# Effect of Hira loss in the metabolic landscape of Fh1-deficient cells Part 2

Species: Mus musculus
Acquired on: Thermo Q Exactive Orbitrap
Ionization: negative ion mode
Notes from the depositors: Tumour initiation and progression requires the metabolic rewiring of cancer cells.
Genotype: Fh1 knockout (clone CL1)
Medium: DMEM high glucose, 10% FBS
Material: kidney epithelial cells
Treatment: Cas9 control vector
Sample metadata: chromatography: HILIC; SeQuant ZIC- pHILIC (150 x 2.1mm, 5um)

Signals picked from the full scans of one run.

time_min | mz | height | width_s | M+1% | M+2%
10.42 | 692.253 | 2.2e5 | 24 | - | -
10.42 | 127.040 | 1.4e5 | 26 | - | -
10.44 | 524.201 | 7.3e5 | 24 | 25 | -
10.44 | 567.238 | 1.9e5 | 25 | - | -
10.44 | 433.072 | 1.8e5 | 25 | - | -
10.44 | 627.222 | 1.5e5 | 18 | - | -
10.44 | 119.071 | 1.3e5 | 31 | - | -
10.44 | 158.082 | 1.2e5 | 31 | - | -
10.44 | 145.025 | 9.7e4 | 8 | - | -
10.44 | 173.082 | 9.5e4 | 23 | - | -
10.44 | 94.030 | 9.3e4 | 20 | - | -
10.44 | 183.103 | 8.1e4 | 18 | - | -
10.46 | 113.036 | 8.2e5 | 11 | - | -
10.46 | 114.020 | 6.0e5 | 14 | - | -
10.46 | 277.115 | 5.2e5 | 10 | - | -
10.46 | 476.109 | 2.1e5 | 11 | - | -
10.46 | 193.035 | 1.9e5 | 15 | - | -
10.46 | 230.022 | 1.2e5 | 11 | - | -
10.46 | 467.149 | 1.2e5 | 9 | - | -
10.48 | 299.097 | 5.6e5 | 9 | 12 | -
10.48 | 487.178 | 2.6e5 | 15 | 20 | -
10.48 | 188.104 | 1.7e5 | 8 | - | -
10.48 | 342.134 | 1.6e5 | 13 | - | -
10.48 | 219.164 | 1.2e5 | 10 | - | -
10.48 | 735.290 | 1.2e5 | 14 | - | -
10.50 | 319.027 | 4.6e5 | 14 | - | -
10.50 | 383.194 | 1.5e5 | 20 | - | -
10.50 | 230.039 | 1.0e5 | 6 | - | -
10.50 | 644.161 | 9.0e4 | 10 | - | -
10.54 | 124.007 | 1.2e6 | 6 | - | -
10.54 | 98.025 | 9.1e5 | 21 | 5 | -
10.54 | 335.096 | 2.2e5 | 10 | - | -
10.54 | 482.125 | 2.2e5 | 10 | - | -
10.54 | 256.130 | 8.7e4 | 9 | - | -
10.57 | 271.037 | 4.5e5 | 11 | - | -
10.57 | 439.089 | 1.7e5 | 10 | - | -
10.57 | 417.107 | 1.7e5 | 9 | - | -
10.57 | 71.014 | 1.1e5 | 33 | - | -
10.57 | 204.034 | 9.2e4 | 18 | - | -
10.59 | 207.036 | 1.2e5 | 10 | - | -
